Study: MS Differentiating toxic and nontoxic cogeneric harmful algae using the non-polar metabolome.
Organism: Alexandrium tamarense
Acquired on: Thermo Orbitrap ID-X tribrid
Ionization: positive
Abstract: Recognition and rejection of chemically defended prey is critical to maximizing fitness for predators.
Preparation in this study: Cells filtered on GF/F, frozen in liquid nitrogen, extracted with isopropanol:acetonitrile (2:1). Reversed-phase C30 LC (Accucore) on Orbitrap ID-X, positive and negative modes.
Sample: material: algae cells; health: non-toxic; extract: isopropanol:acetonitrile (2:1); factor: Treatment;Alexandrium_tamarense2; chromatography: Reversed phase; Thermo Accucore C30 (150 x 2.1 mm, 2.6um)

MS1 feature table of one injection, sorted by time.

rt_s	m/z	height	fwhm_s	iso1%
325	1566.039	9.3e5	3	120
325	761.677	7.9e5	8	-
325	702.547	8.0e5	5	-
326	632.525	3.3e6	6	42
326	907.522	1.5e6	6	91
326	924.525	8.7e5	4	-
326	963.711	7.3e5	6	-
326	779.565	1.2e6	4	51
326	1593.057	6.0e5	2	47
326	996.582	5.8e5	6	-
326	951.690	5.7e5	19	-
326	860.661	5.5e5	6	79
327	339.289	4.5e6	4	27
327	782.593	2.0e6	4	52
327	385.274	1.7e6	7	31
327	311.237	1.2e6	7	-
327	939.548	9.6e5	6	63
327	173.448	8.8e5	6	-
328	1325.063	2.9e6	4	79
328	649.519	2.9e6	4	45
328	1351.079	2.0e6	4	-
328	997.589	9.3e5	6	80
328	173.449	8.1e5	8	-
328	948.671	7.4e5	10	74
328	923.553	1.3e6	4	77
329	1356.034	3.4e6	5	95
329	711.567	1.7e6	4	39
329	452.483	9.7e5	6	32
329	693.614	9.5e5	6	-
329	886.677	2.4e6	4	44
329	1352.082	1.4e6	4	64
329	705.486	1.3e6	6	44
329	644.561	8.3e5	4	44
329	950.687	7.1e5	19	-
329	728.563	5.8e5	4	-
330	1012.724	3.2e6	4	70
330	970.771	7.3e5	4	57
330	1082.802	1.7e6	4	85
330	1096.817	1.2e6	4	60
330	956.755	1.1e6	5	64
330	1040.755	8.6e5	4	65
330	757.499	7.9e5	4	-
330	914.708	5.7e5	4	74
331	815.559	4.6e6	6	65
331	610.483	3.2e6	5	41
331	593.456	2.2e6	6	37
331	1482.081	6.5e5	4	115
331	910.677	6.4e5	6	-
332	792.575	1.7e6	5	55
332	492.405	9.6e5	9	39
333	478.389	1.6e6	9	34
333	616.530	2.4e6	7	-
334	840.573	6.1e5	5	55
335	733.609	1.3e6	5	54
335	617.533	9.1e5	7	22
335	416.373	5.7e5	8	27
335	436.342	1.4e6	9	-
335	413.266	7.0e5	6	25
336	523.472	1.3e6	4	36
336	1098.984	7.9e5	3	72
336	631.452	5.6e5	4	47
337	558.509	2.6e6	4	35
339	1129.955	4.3e6	4	68
340	315.232	2.2e6	14	18
340	483.516	1.1e6	4	-
340	1497.171	6.5e5	3	106
340	588.499	2.0e6	17	44
340	1048.000	9.7e5	4	102
340	998.667	5.9e5	6	51
341	549.488	3.6e6	4	37
341	1151.016	1.4e6	4	97
341	173.448	5.9e5	9	-
341	1069.982	5.5e5	5	73
341	832.606	1.2e6	4	66
341	673.588	5.5e5	4	52
342	962.011	1.1e6	5	62
342	503.491	8.5e5	7	36
342	871.786	6.7e5	7	-
342	564.499	6.5e5	8	-
342	778.598	5.6e5	4	56
342	715.527	2.7e6	4	46
342	507.525	2.5e6	4	33
342	1205.987	1.4e6	4	65
342	526.567	1.4e6	7	31
342	872.790	7.1e5	4	-
342	617.514	5.8e5	5	46
343	639.496	2.6e6	4	46
343	1232.002	9.7e5	3	98
343	594.630	7.8e5	4	36
344	988.724	2.7e6	4	77
344	1058.802	2.4e6	4	72
344	1016.755	1.1e6	4	78
344	738.603	9.7e5	5	60
344	729.575	5.9e5	4	-
344	733.609	4.2e6	7	51
344	755.591	3.2e6	3	45
344	688.588	1.5e6	5	40
344	778.667	1.5e6	4	66
344	1072.817	1.4e6	5	79
344	1420.049	1.1e6	4	108
344	849.517	8.3e5	4	75
345	820.714	1.3e6	3	58
345	643.530	1.0e6	4	36
345	834.730	6.3e5	5	55
345	708.597	5.7e5	5	-
346	658.577	9.9e5	6	41
346	1878.088	2.1e6	3	143
346	766.577	2.0e6	7	58
346	291.232	6.8e5	9	22
346	1029.654	6.8e5	7	50
346	910.523	5.5e5	5	31
347	961.530	3.2e6	6	65
347	686.572	4.3e6	4	46
347	707.594	1.1e6	8	-
347	691.527	6.4e5	4	52
348	1038.739	3.1e6	5	87
348	1066.770	1.7e6	4	75
348	762.603	8.9e5	4	49
349	1108.817	3.4e6	4	73
349	1122.833	2.0e6	4	86
349	1043.695	6.1e5	4	77
349	812.619	1.2e6	5	51
349	566.551	7.4e5	4	42
350	806.591	6.4e5	5	42
350	592.530	5.5e5	11	-
351	610.577	1.8e6	6	46
351	616.551	9.4e5	5	42
351	624.593	6.7e5	7	51
352	568.530	3.2e6	6	47
352	758.222	2.8e6	5	49
352	540.499	1.7e6	6	40
352	1242.023	8.5e5	4	79
352	615.518	6.5e5	5	-
352	295.263	6.0e5	4	26
352	523.472	3.3e6	5	34
352	545.454	1.2e6	6	35
352	984.606	1.0e6	4	78
353	615.496	4.5e6	5	45
353	1208.003	1.6e6	4	96
353	575.503	1.3e6	4	37
353	507.525	5.7e5	4	40
353	638.572	7.8e5	4	47
356	436.342	1.5e6	41	-
356	492.405	9.4e5	21	-
356	636.556	2.3e6	4	42
356	641.512	7.2e5	4	45
358	762.603	1.4e6	5	56
359	972.786	1.8e6	4	71
359	916.724	1.3e6	4	64
360	958.771	2.8e6	4	64
360	888.693	1.5e6	4	55
360	893.648	6.7e5	4	62
361	660.556	2.2e6	6	45
361	665.512	6.7e5	5	43
365	1008.786	3.2e6	6	70
365	1022.802	2.4e6	6	62
365	614.514	1.9e6	6	38
365	642.546	1.5e6	11	45
365	943.663	9.8e5	6	57
365	982.771	7.0e5	5	56
365	619.470	5.5e5	12	43
365	966.739	1.7e6	6	65
365	684.593	5.9e5	12	41
366	938.708	2.3e6	7	64
367	1218.023	7.3e5	6	75
367	769.607	5.9e5	5	43
367	1244.039	8.1e5	5	-
367	747.625	7.5e5	4	48
368	351.253	1.9e6	4	22
368	610.541	1.3e6	6	43
368	716.655	1.2e6	5	51
368	673.588	9.0e5	5	-
368	1275.120	8.4e5	4	102
368	730.671	7.7e5	5	58
368	629.551	2.5e6	4	51
368	667.506	9.9e5	6	36
369	1245.042	6.5e5	6	47
369	661.588	5.6e5	4	39
369	688.624	5.5e5	5	-
370	832.607	1.8e6	6	48
371	820.606	5.7e5	5	47
371	610.625	2.4e6	5	41
371	967.579	1.1e6	5	76
371	587.549	7.3e5	5	33
372	736.588	7.8e5	5	61
372	636.556	1.6e6	5	41
373	830.687	8.2e5	4	61
373	566.514	7.0e5	5	48
374	594.546	1.1e6	5	44
374	760.609	6.3e5	4	51
374	844.703	5.7e5	4	61
376	958.771	6.8e5	4	68
377	1060.818	1.2e6	4	67
377	990.739	7.5e5	5	67
377	1074.833	6.9e5	4	70
377	784.666	6.4e5	7	60
377	1018.771	5.8e5	4	65
378	1030.603	1.1e6	4	95
378	947.500	5.9e5	2	30
379	925.488	3.8e6	4	67
